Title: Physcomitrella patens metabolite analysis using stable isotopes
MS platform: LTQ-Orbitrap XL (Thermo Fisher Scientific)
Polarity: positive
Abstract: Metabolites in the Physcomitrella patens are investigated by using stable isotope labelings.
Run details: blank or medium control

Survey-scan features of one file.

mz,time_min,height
612.520,55.50,1.2e4
556.494,55.50,1.2e4
582.510,55.50,1.2e4
501.219,55.50,1.1e4
780.225,55.50,9.5e3
716.568,55.50,9.5e3
742.620,55.50,9.1e3
654.494,55.50,8.9e3
632.364,55.50,8.7e3
1026.321,55.50,8.7e3
740.567,55.50,8.5e3
638.375,55.50,8.4e3
506.260,55.50,8.3e3
654.603,55.50,8.2e3
586.431,55.50,8.1e3
558.327,55.50,7.9e3
754.583,55.50,7.8e3
330.228,55.50,7.7e3
740.640,55.50,7.5e3
710.629,55.50,7.4e3
682.598,55.50,7.4e3
756.599,55.50,7.2e3
624.520,55.50,7.2e3
646.416,55.50,7.2e3
414.285,55.50,7.1e3
696.541,55.50,6.9e3
640.587,55.50,6.9e3
688.536,55.50,6.8e3
728.604,55.50,6.8e3
396.223,55.50,6.7e3
634.343,55.50,6.6e3
358.259,55.50,6.5e3
528.390,55.50,6.5e3
650.374,55.50,6.5e3
668.619,55.50,6.2e3
632.401,55.50,6.1e3
470.384,55.50,5.8e3
644.546,55.50,5.7e3
616.406,55.54,7.2e3
726.625,55.54,6.8e3
696.614,55.59,6.9e3
880.280,55.59,6.9e3
568.494,55.63,1.1e4
622.343,55.63,7.1e3
602.354,55.63,5.4e3
130.159,55.68,8.1e3
682.525,55.68,8.1e3
756.562,55.68,6.8e3
772.593,55.68,6.7e3
505.386,55.68,6.7e3
1161.343,55.68,6.3e3
351.178,55.68,5.4e3
828.619,55.68,5.2e3
577.407,55.68,5.2e3
712.572,55.72,7.4e3
434.311,55.72,6.3e3
348.238,55.72,5.6e3
544.312,55.77,5.3e3
698.593,55.81,7.9e3
602.499,55.81,7.1e3
602.390,55.81,7.0e3
426.394,55.81,6.8e3
728.531,55.81,6.1e3
320.207,55.81,5.9e3
554.442,55.81,5.5e3
1028.318,55.81,5.5e3
555.314,55.81,4.7e3
548.379,55.90,8.1e3
1002.285,55.90,6.0e3
541.262,55.90,5.8e3
486.343,55.90,5.5e3
558.407,55.94,1.1e4
122.096,55.94,8.5e3
596.525,55.94,6.8e3
610.541,55.94,6.7e3
600.447,55.94,6.3e3
344.207,55.99,7.6e3
457.205,55.99,7.5e3
472.436,55.99,7.4e3
544.391,56.08,1.1e4
428.249,56.08,6.8e3
514.410,56.08,6.4e3
188.617,56.08,6.3e3
622.343,56.08,6.1e3
598.343,56.08,5.9e3
540.499,56.08,5.6e3
472.363,56.08,5.6e3
188.639,56.08,5.5e3
560.306,56.08,5.3e3
465.287,56.08,5.3e3
730.583,56.08,4.9e3
547.396,56.08,4.9e3
386.254,56.12,8.8e3
416.228,56.12,8.6e3
512.467,56.12,8.5e3
596.561,56.17,1.0e4
598.540,56.17,8.7e3
682.562,56.17,7.9e3
486.291,56.17,7.3e3
502.374,56.17,7.2e3
372.238,56.17,7.0e3
518.370,56.17,6.8e3
741.195,56.17,6.3e3
610.577,56.21,1.2e4
462.234,56.21,4.8e3
412.254,56.26,1.2e4
573.288,56.26,1.0e4
396.259,56.26,9.6e3
334.186,56.26,6.6e3
603.459,56.26,5.5e3
487.412,56.30,1.4e4
510.488,56.30,1.1e4
485.272,56.30,6.5e3
618.348,56.30,5.2e3
515.246,56.34,1.1e4
1161.342,56.34,7.7e3
578.135,56.34,6.3e3
379.173,56.34,6.3e3
611.339,56.34,6.2e3
311.146,56.34,6.2e3
569.257,56.34,5.7e3
726.552,56.34,5.1e3
427.230,56.39,1.4e4
459.220,56.39,1.2e4
575.428,56.39,1.1e4
367.173,56.39,1.0e4
469.241,56.39,1.0e4
505.326,56.39,9.7e3
416.301,56.39,9.5e3
781.188,56.39,8.8e3
597.324,56.39,8.3e3
489.231,56.39,8.2e3
482.457,56.39,8.2e3
561.412,56.39,8.2e3
747.538,56.39,8.1e3
569.293,56.39,7.9e3
601.516,56.39,7.9e3
517.387,56.39,7.7e3
705.491,56.39,7.4e3
635.449,56.39,7.3e3
527.283,56.39,7.2e3
188.637,56.39,6.8e3
309.131,56.39,6.8e3
287.162,56.39,6.3e3
675.480,56.39,6.1e3
362.254,56.39,6.0e3
184.986,56.39,5.7e3
568.457,56.39,5.5e3
627.299,56.39,5.4e3
381.188,56.43,1.4e4
458.420,56.43,1.0e4
505.386,56.43,9.3e3
567.278,56.43,7.4e3
581.329,56.43,6.4e3
497.272,56.48,1.2e4
467.225,56.48,1.1e4
353.157,56.48,1.1e4
481.278,56.48,9.4e3
1160.343,56.48,8.9e3
585.288,56.48,8.8e3
946.200,56.48,8.6e3
685.436,56.48,8.5e3
483.220,56.48,8.4e3
649.465,56.48,8.0e3
351.178,56.48,7.8e3
431.350,56.48,7.7e3
365.193,56.48,7.5e3
107.967,56.48,7.4e3
798.162,56.48,7.1e3
323.146,56.48,6.8e3
425.251,56.48,6.7e3
547.433,56.48,6.7e3
145.985,56.48,6.4e3
559.433,56.48,6.3e3
348.238,56.48,5.8e3
685.340,56.48,5.1e3
638.375,56.48,5.0e3
399.199,56.52,1.4e4
1088.322,56.52,1.2e4
529.262,56.52,1.2e4
501.267,56.52,1.2e4
437.215,56.52,1.2e4
695.499,56.52,1.1e4
469.204,56.52,9.6e3
485.236,56.52,8.9e3
527.246,56.52,8.9e3
561.449,56.52,8.5e3
498.452,56.52,8.5e3
509.236,56.52,8.2e3
541.262,56.52,8.0e3
615.335,56.52,7.5e3
531.278,56.52,7.4e3
453.246,56.52,6.4e3
381.152,56.52,5.8e3
582.473,56.52,5.7e3
605.475,56.52,5.5e3
531.439,56.57,8.4e3
395.168,56.57,7.7e3
401.178,56.57,7.1e3
643.210,56.57,6.4e3
523.251,56.57,6.3e3
599.304,56.57,5.9e3
367.209,56.57,5.6e3
397.183,56.61,1.4e4
511.251,56.61,1.2e4
409.220,56.61,1.1e4
341.157,56.61,1.1e4
473.236,56.61,9.9e3
633.469,56.61,9.0e3
313.162,56.61,8.7e3
465.246,56.61,8.5e3
613.319,56.61,8.4e3
525.304,56.61,8.3e3
508.275,56.61,7.8e3
409.183,56.61,7.7e3
617.475,56.61,7.1e3
479.225,56.61,7.0e3
1019.218,56.61,7.0e3
428.249,56.61,6.4e3
1003.245,56.61,6.3e3
525.231,56.61,6.2e3
639.335,56.61,6.1e3
551.283,56.61,5.6e3
540.302,56.61,5.6e3
554.317,56.61,5.4e3
439.194,56.66,1.4e4
855.206,56.66,1.3e4
411.199,56.66,1.3e4
614.143,56.66,1.3e4
497.236,56.66,1.3e4
486.823,56.66,1.3e4
517.262,56.66,1.3e4
945.199,56.66,1.3e4
415.194,56.66,1.2e4
433.365,56.66,1.2e4
539.283,56.66,1.1e4
591.423,56.66,1.1e4
453.210,56.66,1.1e4
541.298,56.66,1.1e4
557.293,56.66,1.1e4
533.381,56.66,1.0e4
441.246,56.66,1.0e4
555.278,56.66,1.0e4
621.433,56.66,1.0e4
383.204,56.66,1.0e4
621.470,56.66,1.0e4
423.235,56.66,9.4e3
555.314,56.66,9.4e3
461.236,56.66,9.4e3
577.444,56.66,9.4e3
423.199,56.66,9.3e3
513.231,56.66,9.2e3
427.194,56.66,9.0e3
519.402,56.66,8.9e3
577.407,56.66,8.9e3
440.410,56.66,8.9e3
854.246,56.66,8.8e3
1089.322,56.66,8.8e3
533.257,56.66,8.8e3
563.428,56.66,8.8e3
523.288,56.66,8.5e3
571.273,56.66,8.5e3
589.444,56.66,8.5e3
631.454,56.66,8.5e3
611.304,56.66,8.5e3
451.230,56.66,8.5e3
395.204,56.66,8.3e3
355.173,56.66,8.3e3
821.539,56.66,8.3e3
533.358,56.66,8.2e3
479.262,56.66,8.2e3
929.225,56.66,8.2e3
575.304,56.66,8.2e3
583.272,56.66,8.1e3
537.267,56.66,8.1e3
525.267,56.66,8.0e3
691.512,56.66,7.9e3
421.220,56.66,7.8e3
689.496,56.66,7.8e3
619.491,56.66,7.8e3
691.475,56.66,7.7e3
407.204,56.66,7.6e3
628.478,56.66,7.3e3
544.457,56.66,7.3e3
515.283,56.66,7.1e3
629.314,56.66,7.1e3
619.454,56.66,7.0e3
316.212,56.66,6.8e3
587.304,56.66,6.8e3
698.557,56.66,6.8e3
288.181,56.66,6.8e3
628.551,56.66,6.7e3
520.275,56.66,6.7e3
498.416,56.66,6.7e3
534.364,56.66,6.5e3
337.162,56.66,6.3e3
357.152,56.66,6.2e3
489.392,56.66,6.1e3
1148.326,56.66,5.8e3
469.314,56.66,5.6e3
1146.326,56.66,5.6e3
703.511,56.66,5.5e3
799.158,56.66,5.5e3
1162.341,56.66,5.3e3
467.262,56.70,1.2e4
387.199,56.70,1.1e4
509.278,56.70,1.1e4
495.257,56.70,1.0e4
354.337,56.70,9.6e3
413.178,56.70,9.1e3
553.298,56.70,7.7e3
540.499,56.70,7.4e3
477.231,56.70,7.2e3
425.178,56.70,7.1e3
535.397,56.70,7.1e3
369.152,56.70,7.1e3
542.317,56.70,6.7e3
507.293,56.70,6.4e3
429.210,56.70,5.9e3
539.319,56.70,5.8e3
504.833,56.75,1.3e4
545.454,56.75,8.3e3
947.197,56.75,7.9e3
431.189,56.75,5.9e3
197.716,56.84,1.3e4
284.911,56.87,1.4e4
